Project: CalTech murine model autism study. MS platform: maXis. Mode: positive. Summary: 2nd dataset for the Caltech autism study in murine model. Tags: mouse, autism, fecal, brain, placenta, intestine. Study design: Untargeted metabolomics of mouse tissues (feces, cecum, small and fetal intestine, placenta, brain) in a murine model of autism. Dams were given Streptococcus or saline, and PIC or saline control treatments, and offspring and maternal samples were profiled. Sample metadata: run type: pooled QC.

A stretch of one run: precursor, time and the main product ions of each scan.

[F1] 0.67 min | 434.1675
(137.0462, 100) (138.0480, 15) (269.0887, 20)

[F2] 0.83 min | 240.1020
(97.1012, 7) (112.0374, 7) (128.9634, 6) (132.1008, 10) (134.0650, 4) (141.0718, 6) (152.0598, 8) (182.0142, 4) (193.0679, 6) (195.0672, 9) (199.1011, 6) (210.9788, 4) (212.1101, 5) (220.1178, 6) (223.1056, 6) (240.1017, 100)

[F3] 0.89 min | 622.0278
(174.0474, 3) (199.1060, 2) (204.9586, 3) (212.9141, 5) (228.9189, 5) (232.9238, 3) (247.9270, 4) (255.0763, 3) (276.1582, 3) (280.0892, 5) (281.1338, 3) (287.9477, 4) (288.0046, 3) (289.9430, 6) (300.0433, 3) (313.0030, 4) (316.9473, 6) (317.1040, 3) (336.9216, 3) (373.9602, 3) (386.1657, 3) (408.1967, 3) (413.9789, 4) (415.0666, 3) (424.9535, 3) (428.0428, 3) (455.9889, 4) (475.9756, 3) (477.9936, 6) (479.1099, 5) (509.6110, 3) (540.0027, 11) (603.1783, 3) (618.2267, 4) (619.2559, 4) (622.0267, 100)

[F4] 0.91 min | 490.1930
(85.0197, 5) (85.0311, 4) (116.0686, 3) (120.0800, 11) (129.1011, 5) (154.0539, 4) (159.0779, 4) (162.0915, 8) (163.0638, 6) (166.0852, 9) (178.0737, 4) (178.0923, 4) (186.0780, 4) (188.9247, 3) (199.0945, 4) (245.1020, 5) (246.1142, 4) (250.1196, 4) (264.1226, 16) (272.0693, 5) (292.1211, 16) (293.1156, 3) (310.1037, 10) (310.1302, 39) (311.1306, 4) (314.9523, 4) (318.0560, 5) (459.2401, 3) (464.0116, 5) (472.0760, 6) (472.1809, 100) (473.0689, 4) (473.1847, 19) (479.2692, 4) (488.2404, 6) (490.1912, 11)

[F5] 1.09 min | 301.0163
(83.0885, 7) (106.0279, 6) (115.0719, 7) (122.0589, 7) (129.1072, 10) (130.0641, 6) (141.0984, 8) (143.1431, 9) (150.0542, 6) (166.0711, 19) (169.0328, 7) (169.0773, 7) (170.0873, 9) (185.0077, 7) (185.0846, 18) (186.0870, 27) (187.0922, 20) (192.0660, 7) (192.8749, 6) (195.0198, 7) (205.0355, 5) (207.0162, 6) (207.0486, 9) (210.8664, 6) (210.9274, 7) (215.9944, 5) (221.0603, 100) (222.0367, 7) (222.0640, 23) (223.0570, 14) (235.0188, 6) (237.0149, 6) (276.0732, 7) (288.9698, 6) (290.1933, 7) (301.0172, 36)

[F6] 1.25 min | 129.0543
(83.0504, 15) (84.0850, 9) (84.9597, 11) (86.0622, 10) (100.9925, 11) (112.1108, 9) (119.0162, 13) (129.0543, 100)

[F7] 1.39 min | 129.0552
(110.0095, 5) (111.0454, 6) (119.0184, 11) (129.0555, 100)

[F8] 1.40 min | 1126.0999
(102.9968, 4) (146.0600, 5) (147.0636, 3) (159.0932, 3) (188.0718, 57) (189.0775, 10) (205.0972, 100) (206.1001, 11) (249.0515, 3) (789.9907, 3) (922.0135, 50) (923.0179, 7) (943.9580, 3)

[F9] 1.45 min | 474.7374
(86.0994, 24) (129.1030, 39) (135.0248, 12) (185.1666, 100) (188.0746, 28) (197.8901, 14) (201.1286, 14) (203.1832, 12) (205.0958, 20) (209.0917, 12) (213.1602, 75) (214.1570, 15) (217.0817, 12) (217.8586, 12) (226.1259, 14) (227.1027, 13) (227.1244, 13) (248.0733, 16) (258.1439, 15) (300.0670, 22) (300.1938, 17) (316.0761, 12) (320.9640, 14) (395.4694, 13) (400.2785, 12) (401.0312, 17) (425.2063, 20) (426.7087, 14) (427.9865, 22) (457.2132, 15) (465.7227, 18) (465.7546, 14) (466.2279, 35) (472.2560, 26) (473.1276, 16) (474.7327, 88)

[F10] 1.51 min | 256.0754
(84.0822, 17) (112.0515, 100) (148.1115, 23) (174.0945, 12) (176.1329, 13) (179.1306, 17) (190.0695, 13) (193.0086, 19) (209.1251, 14) (214.0332, 9) (227.1405, 11) (230.0336, 8) (232.0031, 11) (237.2190, 8) (237.9053, 8) (246.0017, 7)

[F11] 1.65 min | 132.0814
(84.9613, 11) (86.0061, 10) (90.9506, 8) (104.0068, 7) (119.9215, 16) (120.0257, 8) (132.0809, 100)

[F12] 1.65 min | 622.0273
(141.1052, 3) (159.0925, 4) (160.0934, 3) (164.9567, 2) (175.0633, 4) (188.0781, 5) (205.0974, 12) (206.0929, 4) (222.0409, 3) (227.9276, 3) (245.9410, 9) (247.9366, 3) (248.9194, 3) (248.9851, 3) (252.7258, 2) (267.9327, 4) (285.9488, 3) (292.9347, 2) (296.9409, 2) (305.6946, 3) (310.9520, 4) (331.9467, 3) (333.9509, 5) (335.0714, 2) (377.4556, 3) (391.9783, 4) (393.9579, 4) (413.9706, 4) (447.0912, 3) (475.9894, 7) (526.5100, 4) (558.0179, 5) (615.9233, 3) (619.8693, 4) (620.3401, 3) (622.0317, 100)

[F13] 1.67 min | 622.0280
(131.9555, 3) (183.0709, 3) (188.0641, 13) (202.9551, 3) (205.0974, 20) (208.9618, 3) (219.0743, 3) (227.0797, 10) (243.9426, 3) (245.9369, 7) (270.9287, 4) (274.9424, 4) (284.0295, 3) (287.9446, 3) (312.0089, 4) (315.9581, 4) (331.9513, 7) (356.2551, 5) (375.9718, 3) (393.9722, 5) (395.1195, 3) (411.0530, 3) (455.9879, 3) (458.1522, 3) (458.4185, 5) (478.9913, 4) (483.0317, 5) (486.8546, 3) (503.0337, 5) (516.1158, 4) (524.6473, 4) (532.9861, 4) (540.0208, 8) (558.0104, 4) (620.2695, 4) (622.0303, 100)

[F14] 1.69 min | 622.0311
(120.0718, 6) (139.9917, 6) (144.0828, 7) (188.0705, 22) (189.0768, 9) (205.0942, 35) (212.9197, 7) (226.0752, 7) (227.0791, 6) (239.9426, 8) (242.9253, 7) (245.9342, 8) (246.9139, 7) (257.1025, 12) (263.9499, 6) (274.9319, 7) (294.0352, 7) (331.9495, 15) (339.3242, 6) (349.9777, 7) (352.0277, 10) (360.0465, 6) (366.9424, 7) (373.0023, 9) (393.9704, 11) (398.1035, 6) (409.1701, 6) (413.9759, 8) (417.2188, 7) (447.1301, 7) (472.2254, 6) (477.9983, 11) (494.0065, 7) (519.0988, 7) (581.0121, 7) (622.0283, 100)

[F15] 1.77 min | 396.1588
(117.0712, 11) (118.0707, 29) (124.9929, 11) (130.0607, 9) (146.0621, 42) (155.0644, 8) (168.0851, 10) (170.0591, 15) (188.0722, 100) (189.0745, 7) (190.9362, 8) (196.9919, 8) (202.8526, 7) (205.0978, 89) (206.1044, 8) (209.0294, 9) (229.9825, 7) (242.0534, 12) (252.0217, 9) (260.0341, 16) (324.9114, 7) (326.9696, 6) (346.9359, 7) (351.0560, 8) (366.1149, 12) (376.1207, 7) (394.1844, 15)

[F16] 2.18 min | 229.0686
(99.0054, 5) (112.0773, 5) (116.0726, 6) (132.1052, 6) (139.0862, 4) (140.0316, 5) (148.0598, 5) (155.0386, 4) (163.9422, 12) (177.1478, 5) (177.9990, 9) (182.0854, 5) (186.9541, 11) (203.0255, 6) (229.0688, 100)

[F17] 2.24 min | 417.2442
(86.0994, 10) (116.0689, 5) (143.0792, 11) (152.0725, 6) (170.0360, 10) (170.9384, 11) (175.1221, 22) (179.1131, 11) (196.0050, 7) (197.1318, 5) (200.9496, 8) (202.1081, 8) (229.0887, 9) (235.1069, 7) (243.1370, 8) (244.1664, 6) (250.0405, 6) (265.9597, 10) (284.9265, 5) (286.1747, 7) (295.1796, 5) (299.1987, 7) (321.1960, 5) (322.8850, 10) (331.0013, 8) (333.1534, 5) (337.9008, 8) (354.9753, 4) (369.3177, 8) (383.0266, 7) (399.2432, 6) (417.2434, 100)

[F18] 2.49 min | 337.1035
(116.0699, 12) (123.0427, 18) (136.0777, 37) (144.0821, 7) (173.0431, 21) (190.0035, 14) (190.0592, 9) (198.9900, 14) (208.0324, 9) (215.0155, 21) (216.9245, 10) (217.0379, 9) (223.1155, 15) (229.1037, 9) (238.1044, 8) (245.0116, 18) (247.8181, 6) (253.1139, 12) (255.0310, 15) (263.0112, 14) (283.7523, 7) (303.1011, 12) (304.2663, 17) (304.7548, 13) (304.9439, 9) (320.1303, 18) (320.2946, 16) (321.7376, 10) (329.1259, 9) (337.1044, 100)

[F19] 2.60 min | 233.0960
(84.0446, 10) (84.0796, 10) (112.0392, 10) (130.0701, 12) (130.0873, 13) (133.9689, 8) (143.0540, 8) (144.9552, 10) (150.0591, 8) (159.9634, 9) (162.0220, 10) (162.9679, 6) (163.9853, 12) (164.9793, 6) (172.0082, 12) (174.0820, 6) (174.9919, 10) (180.0436, 6) (187.9480, 8) (188.9842, 8) (190.9650, 13) (192.9786, 9) (197.0225, 10) (205.9834, 12) (207.0874, 16) (207.9986, 11) (215.1290, 8) (216.1486, 12) (233.0934, 100)

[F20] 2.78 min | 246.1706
(74.9555, 2) (85.0298, 15) (88.0727, 2) (99.0570, 2) (133.0335, 1) (144.1048, 5) (146.9745, 1) (148.9535, 2) (156.0730, 2) (158.1170, 2) (174.9951, 1) (175.9969, 2) (187.0965, 10) (187.9374, 2) (190.1023, 2) (197.0332, 2) (205.9764, 2) (218.9624, 4) (224.0196, 2) (227.1320, 2) (228.9903, 2) (229.0601, 2) (246.1690, 100)

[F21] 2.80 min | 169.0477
(127.9834, 10) (128.9841, 13) (137.0126, 10) (143.0279, 10) (169.0473, 100)

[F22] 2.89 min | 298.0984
(109.0671, 3) (119.0364, 4) (119.0513, 3) (120.0796, 7) (127.0888, 3) (136.0619, 100) (157.0688, 5) (164.0955, 10) (167.0907, 12) (175.1546, 4) (218.0167, 4) (225.0236, 4) (248.0135, 3) (257.2354, 5) (257.9575, 5) (279.1124, 4) (294.9570, 3) (296.1270, 7) (298.0981, 56)

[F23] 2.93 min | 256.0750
(112.0506, 100) (112.1176, 14) (133.0384, 11) (140.0730, 11) (164.9995, 9) (181.9214, 7) (182.0448, 5) (184.0156, 7) (187.0122, 8) (196.8909, 7) (197.1163, 8) (198.9725, 10) (200.1628, 8) (201.0334, 10)

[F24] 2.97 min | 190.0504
(76.0177, 2) (86.0949, 5) (101.0418, 9) (116.0478, 3) (134.9759, 3) (144.0402, 7) (144.0910, 3) (162.0549, 54) (163.0558, 5) (164.1494, 5) (167.9746, 4) (173.0637, 19) (174.0594, 4) (190.0529, 100)

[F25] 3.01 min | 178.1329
(120.0787, 15) (122.0251, 6) (150.0126, 16) (155.0294, 6) (160.0934, 5) (167.0234, 7) (178.1344, 100)

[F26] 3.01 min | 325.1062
(92.0597, 6) (122.0598, 7) (147.1145, 9) (150.0569, 100) (151.0595, 8) (155.0959, 7) (158.0952, 7) (161.0742, 21) (163.0648, 6) (164.0397, 5) (166.0711, 7) (173.0971, 7) (176.0745, 5) (191.1228, 8) (194.0750, 6) (206.9919, 7) (210.0867, 7) (211.1433, 16) (213.0433, 6) (213.1187, 6) (214.1310, 6) (232.0820, 12) (241.1355, 5) (247.1258, 9) (274.9753, 6) (277.0170, 6) (280.1162, 11) (281.0976, 6) (282.9151, 7) (286.8947, 7) (289.0318, 6) (314.6938, 7) (317.6694, 7) (320.1528, 6) (323.1580, 7) (325.1075, 26)

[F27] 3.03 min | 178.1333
(84.9611, 8) (119.0500, 11) (120.0778, 6) (130.0499, 8) (130.9834, 9) (131.0050, 8) (132.0043, 5) (149.0097, 6) (178.1345, 100)

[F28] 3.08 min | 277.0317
(101.0287, 11) (110.0731, 10) (115.0863, 12) (118.0028, 10) (119.0661, 12) (120.0843, 18) (130.0472, 12) (132.0146, 31) (132.1053, 12) (138.1326, 12) (146.0269, 100) (147.0233, 20) (153.9995, 13) (154.0294, 11) (155.0917, 16) (170.0600, 11) (172.0583, 15) (179.0235, 11) (181.0984, 15) (188.0483, 11) (188.0708, 37) (189.0980, 12) (191.0704, 11) (221.0354, 15) (223.0193, 10) (230.1489, 10) (233.9704, 12) (239.0830, 13) (250.0528, 12) (252.9943, 13) (258.0822, 10) (260.1461, 22) (275.0585, 22) (275.2086, 11) (277.0305, 11)

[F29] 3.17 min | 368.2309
(84.0811, 18) (86.0969, 14) (101.0705, 15) (102.0548, 23) (116.0723, 14) (120.0776, 11) (129.0890, 11) (136.0759, 17) (166.0610, 14) (167.1212, 13) (200.0392, 12) (209.1429, 29) (212.1390, 16) (227.1148, 11) (234.0631, 14) (237.1359, 32) (246.1326, 11) (251.1555, 16) (252.1147, 11) (260.1591, 12) (269.1633, 32) (270.1898, 13) (275.1775, 10) (289.9149, 10) (301.1591, 11) (320.9957, 14) (330.6566, 13) (341.1860, 10) (343.7744, 12) (353.8597, 10) (357.1941, 14) (360.2007, 27) (361.8746, 11) (366.1303, 16) (366.1761, 21) (368.2319, 100)

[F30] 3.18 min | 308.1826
(85.0294, 52) (86.0956, 47) (87.0920, 29) (104.0533, 53) (116.0314, 32) (129.1025, 98) (143.1181, 49) (146.0617, 81) (148.0608, 53) (155.0811, 60) (166.0646, 32) (173.1022, 31) (174.0579, 80) (199.1064, 46) (201.0980, 29) (205.0815, 30) (206.0231, 29) (216.2362, 31) (220.9958, 31) (254.1485, 68) (255.1028, 42) (258.2054, 29) (270.1706, 30) (276.1284, 48) (297.6871, 37) (300.8799, 36) (301.1981, 40) (301.8428, 33) (306.1508, 100)

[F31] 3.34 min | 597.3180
(86.0978, 18) (101.0742, 26) (110.0747, 16) (129.1049, 30) (141.1028, 16) (146.0732, 16) (156.1152, 17) (157.0958, 14) (172.0791, 15) (176.1315, 13) (183.1474, 13) (186.1844, 14) (187.1445, 73) (188.1473, 39) (199.0735, 16) (209.1271, 17) (213.1222, 16) (215.1417, 15) (266.1794, 12) (286.1397, 12) (339.1699, 20) (341.1607, 12) (354.1933, 13) (400.2372, 13) (444.2330, 12) (483.2701, 12) (484.2669, 16) (508.2158, 14) (514.7921, 13) (551.3034, 15) (594.3281, 22) (594.6299, 13) (594.8285, 13) (595.1960, 13) (595.7974, 43) (597.3147, 100)

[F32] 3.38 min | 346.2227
(85.0273, 5) (86.0981, 13) (94.0813, 5) (97.0692, 4) (110.0711, 7) (111.0506, 4) (116.0700, 7) (120.0810, 11) (121.0991, 7) (128.0647, 5) (129.1012, 11) (144.0833, 5) (145.0491, 5) (151.0770, 5) (151.1124, 6) (185.0813, 8) (188.2062, 4) (204.7768, 5) (212.1225, 4) (227.0951, 5) (229.1508, 5) (240.1357, 4) (252.1183, 5) (261.0742, 5) (263.0967, 5) (266.1326, 4) (269.1386, 8) (288.1502, 5) (299.1758, 6) (301.1895, 5) (306.8100, 4) (322.1496, 5) (326.1727, 7) (328.1737, 5) (344.2076, 10) (346.2231, 100)

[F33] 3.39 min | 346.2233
(85.0270, 15) (86.0965, 9) (102.0547, 9) (107.0911, 7) (116.0719, 17) (120.0563, 5) (121.1002, 6) (129.1024, 8) (130.0540, 9) (130.0876, 5) (142.0881, 5) (144.1005, 6) (149.0973, 8) (155.0361, 5) (167.1061, 5) (177.0303, 5) (182.1190, 5) (186.0753, 6) (186.1689, 5) (187.0593, 5) (211.1028, 7) (237.1500, 6) (279.1779, 6) (302.1189, 7) (316.1732, 5) (325.3750, 6) (328.2075, 8) (331.9110, 6) (332.1194, 8) (333.8701, 6) (338.1844, 6) (341.1949, 5) (341.6974, 7) (341.9848, 7) (344.7144, 6) (346.2228, 100)

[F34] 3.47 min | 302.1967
(85.0305, 14) (86.1008, 9) (95.0848, 12) (97.0673, 7) (99.0811, 25) (100.0266, 9) (100.0867, 7) (104.0504, 10) (125.1004, 9) (127.0839, 11) (132.0130, 14) (141.0906, 8) (150.0081, 10) (155.1144, 7) (159.1017, 7) (168.0779, 7) (188.0727, 21) (205.0987, 17) (220.9102, 8) (228.0724, 7) (237.0574, 8) (245.1277, 7) (253.1183, 11) (254.0787, 10) (255.0794, 8) (258.0948, 7) (270.7917, 10) (274.1088, 7) (293.1190, 8) (294.1755, 9) (297.8130, 9) (300.1796, 20) (302.1955, 100)

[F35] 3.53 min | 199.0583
(98.9756, 10) (109.0651, 8) (128.0148, 6) (143.0131, 11) (147.0383, 15) (163.0684, 7) (180.9829, 9) (182.1605, 15) (199.0583, 100)

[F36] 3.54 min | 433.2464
(84.0444, 8) (84.0797, 16) (86.0964, 22) (104.0544, 9) (110.0723, 10) (116.0706, 16) (129.0658, 8) (129.1017, 14) (130.0858, 18) (146.0629, 14) (147.1094, 14) (151.0877, 8) (187.1458, 12) (212.1806, 9) (225.1199, 8) (229.1058, 8) (237.1326, 10) (237.1530, 9) (244.1596, 10) (256.1105, 12) (258.0508, 8) (260.1961, 13) (275.1823, 10) (312.1926, 9) (316.7961, 11) (320.1637, 9) (391.2171, 8) (415.7860, 9) (416.3719, 10) (416.8460, 9) (418.7575, 17) (419.7680, 17) (420.7764, 8) (429.2401, 8) (431.2549, 25) (433.2527, 100)

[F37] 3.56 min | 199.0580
(110.9774, 11) (120.8396, 5) (135.0793, 8) (140.0686, 12) (144.9556, 11) (151.0520, 9) (160.0563, 12) (166.0947, 12) (174.9675, 12) (176.9709, 16) (181.0487, 9) (181.0804, 8) (186.0323, 12) (192.9827, 9) (194.0182, 10) (199.0580, 100)

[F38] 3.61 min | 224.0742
(113.9650, 14) (120.0128, 7) (120.0796, 61) (128.0681, 20) (135.0285, 12) (149.0121, 12) (154.0108, 11) (160.9708, 5) (161.0421, 10) (170.0730, 10) (177.0491, 10) (178.0893, 16) (178.9996, 10) (179.1184, 13) (183.0180, 14) (206.0827, 10) (212.2256, 8) (217.0919, 14) (222.0054, 14) (224.0731, 100)

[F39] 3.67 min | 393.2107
(84.0440, 8) (86.1008, 7) (108.0812, 10) (111.0785, 6) (120.0406, 8) (120.0776, 16) (121.0851, 7) (129.1048, 9) (131.0808, 8) (132.0123, 7) (133.0564, 6) (140.9786, 6) (147.1118, 8) (148.0425, 7) (162.0176, 7) (203.0872, 7) (212.0828, 7) (219.1679, 8) (236.1597, 9) (247.0435, 7) (274.1118, 7) (284.9430, 7) (285.1272, 7) (301.1292, 8) (308.1551, 7) (310.1426, 8) (330.2161, 7) (344.1161, 7) (355.2243, 8) (369.0901, 7) (370.7022, 7) (373.1372, 8) (374.1596, 10) (381.9526, 7) (383.3311, 7) (393.2108, 100)

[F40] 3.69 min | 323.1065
(84.0822, 4) (112.1097, 4) (120.0650, 8) (120.0841, 14) (129.1035, 16) (130.0519, 4) (132.0124, 11) (132.1039, 3) (145.0493, 6) (146.0933, 38) (150.0033, 6) (160.9880, 6) (166.0624, 5) (166.0834, 8) (168.0308, 4) (169.0285, 4) (169.0767, 3) (179.0805, 4) (192.0521, 4) (192.1036, 100) (193.1025, 7) (205.0946, 4) (207.0231, 4) (229.0801, 4) (246.0786, 4) (247.0006, 4) (256.1392, 5) (265.1101, 8) (268.1819, 4) (284.1106, 4) (292.1233, 4) (293.0955, 7) (319.1390, 6) (321.1484, 6) (321.2804, 4) (323.1071, 36)
